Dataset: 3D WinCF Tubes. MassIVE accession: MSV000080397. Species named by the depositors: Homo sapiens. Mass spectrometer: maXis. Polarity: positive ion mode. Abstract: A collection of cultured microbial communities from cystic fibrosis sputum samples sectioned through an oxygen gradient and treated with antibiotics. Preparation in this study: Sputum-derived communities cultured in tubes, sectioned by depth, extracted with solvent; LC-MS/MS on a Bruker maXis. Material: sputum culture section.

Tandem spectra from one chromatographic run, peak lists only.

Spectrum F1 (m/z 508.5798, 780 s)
<peaks>
<p mz="508.578" intensity="100"/>
<p mz="254.285" intensity="9"/>
<p mz="282.322" intensity="8"/>
<p mz="211.019" intensity="7"/>
<p mz="144.103" intensity="6"/>
<p mz="279.096" intensity="6"/>
<p mz="147.017" intensity="5"/>
<p mz="476.217" intensity="5"/>
<p mz="268.292" intensity="5"/>
<p mz="195.967" intensity="5"/>
<p mz="467.172" intensity="5"/>
<p mz="256.263" intensity="5"/>
<p mz="233.029" intensity="5"/>
<p mz="419.422" intensity="5"/>
<p mz="271.311" intensity="5"/>
<p mz="351.077" intensity="5"/>
<p mz="176.066" intensity="4"/>
<p mz="422.792" intensity="4"/>
<p mz="208.093" intensity="4"/>
<p mz="437.231" intensity="4"/>
<p mz="166.126" intensity="4"/>
<p mz="169.044" intensity="4"/>
<p mz="237.006" intensity="4"/>
<p mz="254.244" intensity="4"/>
<p mz="107.970" intensity="4"/>
<p mz="270.316" intensity="4"/>
<p mz="324.980" intensity="4"/>
<p mz="354.947" intensity="4"/>
<p mz="423.025" intensity="4"/>
<p mz="471.548" intensity="4"/>
<p mz="162.050" intensity="4"/>
<p mz="162.992" intensity="4"/>
<p mz="492.547" intensity="4"/>
<p mz="164.812" intensity="4"/>
<p mz="240.261" intensity="3"/>
<p mz="242.286" intensity="3"/>
</peaks>

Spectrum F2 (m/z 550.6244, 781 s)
<peaks>
<p mz="550.626" intensity="100"/>
<p mz="548.535" intensity="14"/>
<p mz="296.334" intensity="14"/>
<p mz="534.560" intensity="14"/>
<p mz="141.131" intensity="14"/>
<p mz="254.289" intensity="13"/>
<p mz="87.977" intensity="12"/>
<p mz="548.596" intensity="12"/>
<p mz="176.063" intensity="11"/>
<p mz="282.319" intensity="11"/>
<p mz="127.091" intensity="10"/>
<p mz="326.300" intensity="10"/>
<p mz="241.050" intensity="10"/>
<p mz="330.107" intensity="10"/>
<p mz="265.255" intensity="9"/>
<p mz="498.149" intensity="9"/>
<p mz="194.093" intensity="9"/>
<p mz="548.349" intensity="9"/>
<p mz="410.405" intensity="9"/>
<p mz="482.288" intensity="9"/>
<p mz="268.320" intensity="9"/>
<p mz="269.301" intensity="9"/>
<p mz="494.589" intensity="9"/>
<p mz="276.320" intensity="8"/>
<p mz="504.554" intensity="8"/>
<p mz="93.066" intensity="8"/>
<p mz="249.006" intensity="8"/>
<p mz="284.283" intensity="8"/>
<p mz="158.965" intensity="7"/>
<p mz="226.242" intensity="7"/>
<p mz="254.977" intensity="7"/>
<p mz="464.521" intensity="7"/>
<p mz="298.965" intensity="7"/>
<p mz="299.353" intensity="7"/>
<p mz="415.418" intensity="7"/>
<p mz="465.525" intensity="7"/>
</peaks>

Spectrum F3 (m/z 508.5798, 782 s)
<peaks>
<p mz="508.582" intensity="100"/>
<p mz="95.089" intensity="8"/>
<p mz="221.848" intensity="8"/>
<p mz="256.302" intensity="7"/>
<p mz="213.020" intensity="7"/>
<p mz="273.102" intensity="7"/>
<p mz="331.948" intensity="7"/>
<p mz="426.225" intensity="7"/>
<p mz="177.049" intensity="7"/>
<p mz="147.829" intensity="6"/>
<p mz="170.052" intensity="6"/>
<p mz="303.184" intensity="6"/>
<p mz="242.284" intensity="6"/>
<p mz="254.280" intensity="6"/>
<p mz="83.086" intensity="6"/>
<p mz="257.306" intensity="6"/>
<p mz="292.155" intensity="6"/>
<p mz="158.965" intensity="6"/>
<p mz="104.006" intensity="5"/>
<p mz="258.281" intensity="5"/>
<p mz="268.232" intensity="5"/>
<p mz="206.896" intensity="5"/>
<p mz="212.878" intensity="5"/>
<p mz="226.261" intensity="5"/>
<p mz="256.268" intensity="5"/>
<p mz="492.581" intensity="5"/>
<p mz="168.041" intensity="5"/>
<p mz="182.016" intensity="5"/>
<p mz="207.102" intensity="5"/>
<p mz="194.160" intensity="5"/>
<p mz="419.794" intensity="5"/>
<p mz="501.281" intensity="5"/>
<p mz="493.560" intensity="5"/>
<p mz="286.316" intensity="5"/>
<p mz="427.223" intensity="5"/>
<p mz="471.329" intensity="5"/>
</peaks>

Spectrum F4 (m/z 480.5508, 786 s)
<peaks>
<p mz="480.550" intensity="100"/>
<p mz="258.279" intensity="7"/>
<p mz="226.259" intensity="6"/>
<p mz="435.457" intensity="6"/>
<p mz="478.435" intensity="6"/>
<p mz="135.001" intensity="5"/>
<p mz="391.821" intensity="5"/>
<p mz="464.520" intensity="5"/>
<p mz="112.120" intensity="5"/>
<p mz="256.304" intensity="4"/>
<p mz="188.003" intensity="4"/>
<p mz="240.278" intensity="4"/>
<p mz="254.284" intensity="4"/>
<p mz="282.317" intensity="4"/>
<p mz="437.338" intensity="4"/>
<p mz="287.159" intensity="4"/>
<p mz="85.100" intensity="4"/>
<p mz="425.267" intensity="4"/>
<p mz="436.482" intensity="4"/>
<p mz="268.305" intensity="4"/>
<p mz="90.975" intensity="4"/>
<p mz="242.291" intensity="4"/>
<p mz="465.536" intensity="4"/>
<p mz="218.921" intensity="4"/>
<p mz="473.543" intensity="3"/>
<p mz="176.064" intensity="3"/>
<p mz="306.093" intensity="3"/>
<p mz="270.311" intensity="3"/>
<p mz="313.271" intensity="3"/>
<p mz="478.539" intensity="3"/>
<p mz="111.074" intensity="3"/>
<p mz="162.053" intensity="3"/>
<p mz="249.199" intensity="3"/>
<p mz="421.210" intensity="3"/>
<p mz="217.067" intensity="3"/>
<p mz="257.307" intensity="3"/>
</peaks>

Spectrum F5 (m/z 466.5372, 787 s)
<peaks>
<p mz="466.538" intensity="100"/>
<p mz="243.285" intensity="7"/>
<p mz="190.018" intensity="6"/>
<p mz="230.248" intensity="6"/>
<p mz="255.958" intensity="6"/>
<p mz="381.025" intensity="6"/>
<p mz="242.283" intensity="6"/>
<p mz="133.087" intensity="5"/>
<p mz="242.886" intensity="5"/>
<p mz="383.135" intensity="5"/>
<p mz="233.025" intensity="4"/>
<p mz="397.148" intensity="4"/>
<p mz="147.011" intensity="4"/>
<p mz="270.319" intensity="4"/>
<p mz="299.367" intensity="4"/>
<p mz="287.173" intensity="4"/>
<p mz="375.196" intensity="4"/>
<p mz="409.214" intensity="4"/>
<p mz="158.966" intensity="4"/>
<p mz="215.254" intensity="4"/>
<p mz="135.007" intensity="4"/>
<p mz="162.999" intensity="4"/>
<p mz="214.256" intensity="4"/>
<p mz="459.658" intensity="4"/>
<p mz="350.150" intensity="3"/>
<p mz="219.060" intensity="3"/>
<p mz="274.018" intensity="3"/>
<p mz="293.926" intensity="3"/>
<p mz="90.979" intensity="3"/>
<p mz="242.251" intensity="3"/>
<p mz="177.013" intensity="3"/>
<p mz="162.056" intensity="3"/>
<p mz="185.889" intensity="3"/>
<p mz="172.055" intensity="3"/>
<p mz="229.232" intensity="3"/>
<p mz="432.369" intensity="3"/>
</peaks>

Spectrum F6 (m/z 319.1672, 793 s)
<peaks>
<p mz="319.168" intensity="100"/>
<p mz="213.115" intensity="82"/>
<p mz="237.114" intensity="48"/>
<p mz="107.059" intensity="40"/>
<p mz="238.111" intensity="18"/>
<p mz="236.108" intensity="18"/>
<p mz="214.117" intensity="14"/>
<p mz="212.104" intensity="11"/>
<p mz="226.931" intensity="11"/>
<p mz="275.134" intensity="11"/>
<p mz="161.067" intensity="10"/>
<p mz="197.082" intensity="10"/>
<p mz="215.091" intensity="10"/>
<p mz="195.164" intensity="10"/>
<p mz="98.070" intensity="10"/>
<p mz="244.108" intensity="9"/>
<p mz="198.088" intensity="9"/>
<p mz="252.129" intensity="9"/>
<p mz="138.116" intensity="9"/>
<p mz="260.164" intensity="9"/>
<p mz="221.088" intensity="9"/>
<p mz="122.082" intensity="9"/>
<p mz="281.740" intensity="9"/>
<p mz="250.119" intensity="8"/>
<p mz="306.165" intensity="8"/>
<p mz="279.143" intensity="8"/>
<p mz="148.090" intensity="8"/>
<p mz="235.082" intensity="8"/>
<p mz="136.098" intensity="8"/>
<p mz="213.255" intensity="8"/>
<p mz="263.117" intensity="8"/>
<p mz="210.111" intensity="8"/>
<p mz="101.069" intensity="7"/>
<p mz="107.078" intensity="7"/>
<p mz="278.142" intensity="7"/>
<p mz="175.065" intensity="7"/>
</peaks>

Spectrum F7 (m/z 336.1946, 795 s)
<peaks>
<p mz="296.147" intensity="100"/>
<p mz="147.089" intensity="45"/>
<p mz="336.196" intensity="43"/>
<p mz="319.164" intensity="33"/>
<p mz="107.060" intensity="28"/>
<p mz="230.138" intensity="26"/>
<p mz="172.089" intensity="24"/>
<p mz="254.138" intensity="22"/>
<p mz="297.153" intensity="22"/>
<p mz="125.075" intensity="18"/>
<p mz="169.107" intensity="17"/>
<p mz="236.099" intensity="17"/>
<p mz="212.785" intensity="17"/>
<p mz="221.091" intensity="16"/>
<p mz="252.128" intensity="16"/>
<p mz="148.068" intensity="16"/>
<p mz="296.194" intensity="16"/>
<p mz="135.857" intensity="15"/>
<p mz="214.119" intensity="15"/>
<p mz="148.085" intensity="15"/>
<p mz="296.001" intensity="15"/>
<p mz="80.949" intensity="14"/>
<p mz="213.110" intensity="14"/>
<p mz="255.125" intensity="14"/>
<p mz="198.074" intensity="13"/>
<p mz="231.149" intensity="13"/>
<p mz="237.109" intensity="13"/>
<p mz="93.059" intensity="13"/>
<p mz="238.122" intensity="13"/>
<p mz="105.859" intensity="12"/>
<p mz="140.071" intensity="12"/>
<p mz="188.117" intensity="12"/>
<p mz="277.142" intensity="12"/>
<p mz="159.088" intensity="12"/>
<p mz="189.122" intensity="12"/>
<p mz="226.121" intensity="12"/>
</peaks>

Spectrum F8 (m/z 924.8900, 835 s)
<peaks>
<p mz="922.007" intensity="100"/>
<p mz="923.010" intensity="32"/>
<p mz="201.057" intensity="12"/>
<p mz="195.039" intensity="11"/>
<p mz="733.828" intensity="9"/>
<p mz="725.687" intensity="9"/>
<p mz="922.116" intensity="9"/>
<p mz="165.894" intensity="9"/>
<p mz="780.719" intensity="8"/>
<p mz="632.823" intensity="8"/>
<p mz="757.713" intensity="8"/>
<p mz="922.301" intensity="7"/>
<p mz="669.756" intensity="7"/>
<p mz="666.032" intensity="7"/>
<p mz="921.722" intensity="7"/>
<p mz="922.178" intensity="7"/>
<p mz="808.472" intensity="7"/>
<p mz="923.144" intensity="6"/>
<p mz="732.794" intensity="6"/>
<p mz="921.469" intensity="6"/>
<p mz="285.124" intensity="6"/>
<p mz="687.179" intensity="6"/>
<p mz="688.034" intensity="6"/>
<p mz="688.744" intensity="6"/>
<p mz="701.711" intensity="6"/>
<p mz="793.821" intensity="6"/>
<p mz="126.054" intensity="5"/>
<p mz="666.879" intensity="5"/>
<p mz="592.095" intensity="5"/>
<p mz="731.901" intensity="5"/>
<p mz="301.173" intensity="5"/>
<p mz="676.626" intensity="5"/>
<p mz="221.124" intensity="5"/>
<p mz="552.890" intensity="5"/>
<p mz="596.864" intensity="5"/>
<p mz="644.720" intensity="5"/>
</peaks>
